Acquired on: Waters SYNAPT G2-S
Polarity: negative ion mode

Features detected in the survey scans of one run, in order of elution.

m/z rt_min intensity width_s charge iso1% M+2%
246.097 1.73 1.5e3 5 - - -
339.071 1.73 1.4e3 8 - - -
351.124 1.73 1.3e3 7 - - -
211.071 1.73 1.2e3 5 - - -
347.091 1.73 1.1e3 12 - - -
257.063 1.73 1.0e3 8 - - -
256.081 1.73 1.0e3 9 - - -
276.016 1.73 6.3e2 16 - - -
115.003 1.73 6.1e2 17 - - -
140.035 1.73 4.7e2 13 - - -
265.081 1.75 4.0e3 3 - - -
425.071 1.75 3.5e3 4 - - -
151.039 1.75 3.4e3 6 - - -
277.082 1.75 3.3e3 5 - - -
294.062 1.75 3.0e3 4 - - -
218.011 1.75 2.5e3 6 - - -
320.078 1.75 2.4e3 5 1 27 -
123.045 1.75 2.3e3 6 - - -
265.001 1.75 2.3e3 3 - - -
273.107 1.75 2.2e3 8 - - -
285.022 1.75 2.0e3 3 - - -
347.142 1.75 2.0e3 10 - - -
331.099 1.75 1.8e3 5 - - -
241.033 1.75 1.5e3 3 - - -
264.089 1.75 1.5e3 10 - - -
157.014 1.75 1.4e3 10 - - -
288.106 1.75 1.1e3 10 - - -
361.073 1.75 9.4e2 6 - - -
292.047 1.75 5.9e2 12 - - -
185.044 1.75 4.0e2 12 - - -
187.107 1.77 4.1e3 5 - - -
232.026 1.77 3.2e3 6 - - -
317.132 1.77 3.1e3 4 - - -
345.078 1.77 2.8e3 5 - - -
341.085 1.77 2.2e3 7 - - -
373.109 1.77 1.6e3 13 - - -
466.093 1.77 1.3e3 4 - - -
563.152 1.77 1.3e3 10 - - -
271.988 1.77 1.1e3 8 - - -
349.110 1.77 1.0e3 11 - - -
435.018 1.77 9.7e2 4 - - -
198.076 1.77 9.6e2 10 - - -
262.037 1.77 9.6e2 6 - - -
393.045 1.77 8.5e2 8 - - -
180.065 1.77 8.0e2 9 - - -
431.114 1.77 7.5e2 7 - - -
155.034 1.77 4.8e2 11 - - -
413.103 1.79 4.3e3 4 - - -
329.083 1.79 3.4e3 5 - - -
290.031 1.79 3.0e3 3 - - -
337.025 1.79 2.7e3 5 - - -
287.074 1.79 2.5e3 4 - - -
175.060 1.79 2.5e3 5 - - -
250.000 1.79 2.2e3 5 - - -
343.099 1.79 2.1e3 5 - - -
323.131 1.79 1.6e3 4 - - -
292.101 1.79 1.5e3 4 - - -
292.083 1.79 1.3e3 6 - - -
200.092 1.79 1.3e3 11 - - -
195.030 1.79 1.1e3 7 - - -
429.100 1.79 1.1e3 7 - - -
178.983 1.79 1.1e3 7 - - -
332.143 1.79 9.6e2 5 - - -
443.115 1.79 9.2e2 6 - - -
147.011 1.79 8.7e2 8 - - -
348.082 1.79 7.6e2 6 - - -
445.093 1.79 6.6e2 14 - - -
509.054 1.80 3.5e3 5 - - -
172.060 1.80 2.6e3 5 - - -
409.076 1.80 2.2e3 5 - - -
403.119 1.80 2.0e3 8 - - -
244.027 1.80 1.9e3 3 - - -
230.011 1.80 1.8e3 4 - - -
253.117 1.80 1.6e3 3 - - -
159.031 1.80 1.6e3 7 - - -
236.058 1.80 1.5e3 5 - - -
227.055 1.80 1.2e3 7 - - -
196.060 1.80 1.1e3 4 - - -
310.093 1.80 1.0e3 5 - - -
283.127 1.80 9.9e2 7 - - -
111.045 1.80 9.7e2 10 - - -
127.040 1.80 8.7e2 4 - - -
291.104 1.80 7.1e2 6 - - -
211.026 1.80 7.0e2 4 - - -
387.090 1.80 4.7e2 9 - - -
109.029 1.82 3.9e3 5 - - -
395.060 1.82 3.5e3 3 - - -
124.040 1.82 2.7e3 6 - - -
373.072 1.82 2.5e3 5 - - -
165.055 1.82 2.5e3 6 - - -
246.042 1.82 2.1e3 5 - - -
333.025 1.82 1.9e3 5 - - -
301.137 1.82 1.5e3 9 - - -
371.056 1.82 1.2e3 7 - - -
259.989 1.82 1.1e3 8 - - -
230.102 1.82 9.4e2 6 - - -
120.045 1.82 5.8e2 9 - - -
254.065 1.82 4.5e2 8 - - -
131.034 1.84 3.9e3 5 - - -
197.044 1.84 3.7e3 6 - - -
275.111 1.84 3.1e3 7 - - -
359.093 1.84 2.5e3 7 - - -
193.034 1.84 2.4e3 7 - - -
244.081 1.84 2.4e3 4 - - -
447.108 1.84 2.3e3 9 - - -
148.040 1.84 2.3e3 7 - - -
352.100 1.84 2.1e3 5 - - -
277.117 1.84 2.1e3 5 - - -
371.093 1.84 2.1e3 4 1 26 -
215.996 1.84 2.1e3 5 - - -
399.090 1.84 2.1e3 6 - - -
240.050 1.84 2.0e3 5 - - -
270.107 1.84 1.7e3 5 - - -
281.111 1.84 1.7e3 4 - - -
322.093 1.84 1.3e3 7 - - -
419.024 1.84 1.1e3 6 - - -
391.119 1.84 9.3e2 7 - - -
275.069 1.84 9.2e2 11 - - -
352.064 1.84 7.5e2 15 - - -
255.990 1.87 3.4e3 6 - - -
194.045 1.87 3.2e3 6 - - -
305.031 1.87 3.0e3 6 - - -
212.001 1.87 2.2e3 5 - - -
495.144 1.87 1.5e3 5 - - -
231.086 1.87 1.2e3 7 - - -
233.101 1.87 1.1e3 9 - - -
272.021 1.87 8.0e2 11 - - -
362.088 1.87 5.9e2 9 - - -
395.024 1.88 3.7e3 5 - - -
332.042 1.88 2.1e3 7 - - -
278.068 1.88 1.7e3 13 - - -
283.985 1.88 1.1e3 6 - - -
450.101 1.90 1.1e3 6 - - -
437.071 1.90 6.9e2 10 - - -
415.083 1.92 4.2e3 4 1 15 -
270.006 1.92 3.7e3 5 - - -
407.061 1.92 2.4e3 9 - - -
217.107 1.92 2.1e3 8 - - -
216.086 1.92 2.1e3 7 - - -
227.102 1.92 2.0e3 6 - - -
608.164 1.92 1.2e3 4 - - -
766.131 1.92 9.6e2 4 - - -
321.062 1.92 8.7e2 6 - - -
290.068 1.92 5.5e2 8 - - -
284.123 1.93 4.0e3 4 - - -
275.021 1.93 3.6e3 4 - - -
206.045 1.93 3.4e3 6 - - -
293.075 1.93 3.3e3 4 - - -
302.133 1.93 2.9e3 4 - - -
267.096 1.93 2.7e3 6 - - -
202.108 1.93 2.0e3 4 - - -
639.110 1.93 1.3e3 4 - - -
204.069 1.93 1.3e3 3 - - -
280.083 1.93 1.2e3 4 - - -
347.132 1.93 1.1e3 16 - - -
421.040 1.93 9.5e2 6 - - -
346.159 1.93 7.5e2 8 - - -
545.053 1.93 6.9e2 7 - - -
547.068 1.93 6.8e2 6 - - -
210.076 1.93 5.5e2 11 - - -
152.035 1.95 3.5e3 7 - - -
162.055 1.95 2.9e3 4 - - -
234.077 1.95 2.7e3 4 - - -
443.187 1.95 2.2e3 3 - - -
715.219 1.95 1.1e3 9 - - -
147.030 1.95 8.1e2 14 - - -
284.025 1.97 3.7e3 3 - - -
135.044 1.97 3.2e3 4 - - -
400.958 1.97 2.7e3 4 - - -
249.006 1.97 2.5e3 8 - - -
268.942 1.97 2.0e3 4 - - -
264.089 1.97 1.7e3 5 - - -
303.142 1.97 1.4e3 7 - - -
309.008 1.97 1.4e3 6 - - -
298.138 1.97 5.8e2 7 - - -
399.089 1.99 3.3e3 5 - - -
193.034 1.99 2.8e3 6 - - -
335.131 1.99 2.3e3 9 - - -
330.029 1.99 2.2e3 6 - - -
395.024 1.99 1.9e3 6 - - -
244.975 1.99 1.9e3 6 - - -
417.099 1.99 1.2e3 6 - - -
333.116 1.99 1.0e3 10 - - -
319.099 1.99 1.0e3 9 - - -
389.142 1.99 8.4e2 4 - - -
165.019 1.99 8.1e2 8 - - -
291.052 1.99 6.7e2 13 - - -
374.152 1.99 3.2e2 5 - - -
175.097 2.00 3.7e3 3 - - -
361.111 2.00 3.5e3 7 - - -
189.076 2.00 2.1e3 3 - - -
429.100 2.00 1.9e3 6 - - -
162.022 2.00 1.9e3 6 - - -
403.192 2.00 1.9e3 4 - - -
248.058 2.00 1.7e3 3 - - -
215.996 2.02 2.8e3 4 - - -
357.078 2.02 2.7e3 5 - - -
417.171 2.02 2.5e3 19 1 24 -
209.029 2.02 1.9e3 6 - - -
121.029 2.02 1.8e3 4 - - -
413.140 2.02 1.6e3 6 - - -
300.015 2.02 1.4e3 8 - - -
288.089 2.02 9.1e2 8 - - -
379.157 2.02 7.9e2 5 - - -
276.090 2.02 6.7e2 8 - - -
375.125 2.02 5.1e2 11 - - -
222.076 2.05 3.7e3 8 - - -
191.019 2.05 3.5e3 7 - - -
389.177 2.05 3.1e3 8 - - -
252.086 2.05 2.5e3 5 - - -
445.073 2.05 2.2e3 9 - - -
287.065 2.05 1.7e3 7 - - -
375.083 2.05 1.4e3 4 - - -
607.121 2.05 1.3e3 8 - - -
431.151 2.05 1.3e3 5 - - -
234.972 2.05 1.2e3 4 - - -
231.085 2.05 9.3e2 9 - - -
219.123 2.05 9.1e2 12 - - -
161.024 2.05 6.6e2 6 - - -
348.109 2.05 6.2e2 11 - - -
318.061 2.05 5.7e2 10 - - -
274.984 2.05 5.3e2 5 - - -
201.112 2.05 4.2e2 8 - - -
457.177 2.07 4.3e3 6 - - -
190.053 2.07 4.0e3 7 - - -
307.083 2.07 3.8e3 3 - - -
232.974 2.07 3.7e3 9 - - -
128.035 2.07 3.2e3 5 - - -
216.086 2.07 2.6e3 4 - - -
228.087 2.07 1.8e3 9 - - -
358.051 2.07 1.6e3 3 - - -
103.003 2.07 1.5e3 7 - - -
157.013 2.07 1.1e3 5 - - -
292.084 2.08 4.2e3 4 - - -
229.016 2.08 3.9e3 3 - - -
149.060 2.08 3.4e3 3 - - -
623.116 2.08 2.9e3 4 - - -
387.126 2.08 2.5e3 10 1 31 -
195.065 2.08 2.4e3 5 - - -
256.974 2.08 2.4e3 4 - - -
133.029 2.08 2.2e3 3 - - -
253.070 2.08 2.0e3 6 - - -
290.067 2.08 1.4e3 6 - - -
290.031 2.08 1.4e3 6 - - -
211.060 2.08 1.1e3 7 - - -
209.044 2.08 9.0e2 7 - - -
321.116 2.08 6.5e2 9 - - -
609.136 2.10 2.9e3 4 - - -
249.096 2.10 2.7e3 8 - - -
332.078 2.10 1.6e3 4 - - -
415.083 2.10 1.5e3 5 - - -
289.000 2.10 1.4e3 6 - - -
407.097 2.10 1.2e3 3 - - -
258.133 2.10 1.1e3 7 - - -
429.135 2.12 2.4e3 4 - - -
291.015 2.12 2.0e3 6 - - -
189.112 2.12 1.8e3 6 - - -
114.092 2.12 1.7e3 3 - - -
157.050 2.12 1.6e3 3 - - -
413.140 2.12 1.5e3 9 - - -
191.034 2.12 1.3e3 4 - - -
314.096 2.12 1.2e3 3 - - -
565.148 2.12 1.1e3 4 - - -
631.173 2.12 1.1e3 5 - - -
342.163 2.12 6.0e2 4 - - -
214.107 2.13 2.4e3 9 - - -
335.132 2.13 2.1e3 5 - - -
419.187 2.13 1.9e3 5 1 32 -
501.102 2.13 1.5e3 3 - - -
369.078 2.13 1.5e3 5 - - -
355.100 2.13 1.4e3 5 - - -
364.013 2.13 1.4e3 5 - - -
200.091 2.13 1.4e3 5 - - -
561.158 2.13 1.3e3 5 - - -
244.027 2.13 1.3e3 4 - - -
349.055 2.13 1.1e3 6 - - -
522.124 2.13 1.1e3 4 - - -
363.124 2.13 7.9e2 6 - - -
331.100 2.13 7.6e2 3 - - -
169.014 2.13 7.0e2 6 - - -
607.163 2.13 4.0e2 6 - - -
201.076 2.13 3.4e2 11 - - -
405.208 2.15 4.3e3 4 - - -
176.001 2.15 3.2e3 4 - - -
167.034 2.15 3.0e3 9 - - -
315.015 2.15 3.0e3 4 - - -
447.088 2.15 2.1e3 8 - - -
259.116 2.15 2.1e3 4 - - -
349.146 2.15 8.1e2 5 - - -
345.116 2.15 8.0e2 12 - - -
569.105 2.15 7.9e2 6 - - -
637.098 2.15 7.1e2 7 - - -
493.093 2.15 6.8e2 14 - - -
669.191 2.15 5.9e2 9 - - -
152.011 2.15 5.6e2 12 - - -
511.049 2.15 4.0e2 8 - - -
357.117 2.17 2.6e3 4 - - -
377.141 2.17 2.6e3 9 - - -
241.118 2.17 2.4e3 6 - - -
123.045 2.17 1.6e3 7 - - -
274.985 2.17 1.5e3 4 - - -
317.031 2.17 1.3e3 12 - - -
215.091 2.17 1.2e3 6 - - -
373.111 2.17 1.1e3 4 - - -
277.000 2.17 9.3e2 7 - - -
211.026 2.17 7.9e2 5 - - -
129.055 2.19 4.5e3 5 - - -
266.993 2.19 4.0e3 5 - - -
415.156 2.19 3.3e3 7 1 23 -
178.087 2.19 2.9e3 3 - - -
385.110 2.19 2.4e3 5 - - -
594.142 2.19 1.9e3 5 1 35 -
278.103 2.19 1.2e3 4 - - -
282.966 2.19 1.2e3 5 - - -
287.148 2.19 1.0e3 13 - - -
243.122 2.19 8.6e2 10 - - -
334.093 2.19 6.8e2 8 - - -
373.146 2.19 5.0e2 14 - - -
344.143 2.20 4.4e3 5 - - -
326.133 2.20 3.7e3 5 - - -
307.083 2.20 3.7e3 6 - - -
320.115 2.20 3.2e3 6 - - -
435.135 2.20 3.2e3 6 - - -
464.086 2.20 2.9e3 6 - - -
317.121 2.20 2.8e3 5 - - -
116.035 2.20 2.6e3 5 - - -
287.054 2.20 2.5e3 5 - - -
181.050 2.20 2.3e3 9 - - -
137.060 2.20 1.5e3 6 - - -
378.153 2.20 1.5e3 6 - - -
303.015 2.20 1.1e3 8 - - -
371.094 2.20 9.7e2 5 - - -
304.084 2.20 8.2e2 12 - - -
399.088 2.20 6.6e2 7 - - -
336.110 2.20 6.5e2 8 - - -
344.179 2.20 6.4e2 10 - - -
304.048 2.20 5.7e2 7 - - -
333.119 2.20 5.7e2 7 - - -
289.163 2.20 5.1e2 15 - - -
563.133 2.23 2.5e3 5 1 38 -
403.156 2.23 1.9e3 5 - - -
123.008 2.23 1.1e3 9 - - -
593.144 2.23 1.1e3 8 - - -
107.050 2.23 5.8e2 10 - - -
418.174 2.23 4.8e2 22 - - -
189.003 2.23 4.8e2 7 - - -
389.177 2.25 3.4e3 5 - - -
327.106 2.25 2.3e3 8 - - -
291.957 2.25 1.7e3 4 - - -
243.998 2.25 1.1e3 10 - - -
299.074 2.25 9.8e2 11 - - -
212.430 2.25 7.5e2 6 - - -
272.989 2.25 7.3e2 29 - - -
481.000 2.25 4.8e2 6 - - -
612.167 2.27 3.7e3 4 1 40 -
462.962 2.27 1.7e3 7 - - -
261.122 2.27 1.3e3 10 - - -
212.398 2.27 1.3e3 6 - - -
212.413 2.27 1.0e3 4 - - -
212.328 2.27 4.6e2 4 - - -
212.354 2.27 4.3e2 5 - - -
566.236 2.27 4.3e2 7 - - -
445.073 2.28 2.6e3 4 - - -
236.056 2.28 2.5e3 5 - - -
672.245 2.28 2.3e3 4 - - -
212.377 2.28 1.2e3 5 - - -
212.423 2.28 1.1e3 4 - - -
343.100 2.28 9.4e2 9 - - -
187.006 2.28 9.2e2 7 - - -
239.055 2.28 5.5e2 6 - - -
732.105 2.28 2.5e2 10 - - -
423.139 2.30 4.3e3 6 - - -
415.156 2.30 4.2e3 4 - - -
286.000 2.30 3.3e3 8 - - -
636.144 2.30 2.7e3 4 - - -
248.094 2.30 2.1e3 7 - - -
318.099 2.30 1.6e3 4 - - -
207.065 2.30 1.3e3 5 - - -
212.444 2.30 1.1e3 5 - - -
660.094 2.30 4.0e2 8 - - -
212.319 2.30 3.4e2 5 - - -
273.090 2.32 3.2e3 5 - - -
614.181 2.32 1.6e3 6 - - -
595.157 2.32 1.6e3 3 - - -
137.060 2.32 1.3e3 4 - - -
465.982 2.32 8.9e2 14 - - -
329.085 2.32 7.6e2 6 - - -
681.123 2.32 6.7e2 11 - - -
631.169 2.32 4.5e2 14 - - -
349.056 2.33 3.1e3 3 - - -
449.104 2.33 2.9e3 7 - - -
263.021 2.33 2.2e3 4 - - -
376.141 2.33 2.2e3 3 - - -
405.209 2.33 2.1e3 5 - - -
297.059 2.33 1.4e3 8 - - -
847.251 2.33 1.1e3 4 - - -
493.165 2.33 9.7e2 3 - - -
674.072 2.33 5.7e2 4 - - -
304.119 2.33 5.6e2 16 - - -
375.162 2.33 4.1e2 26 - - -
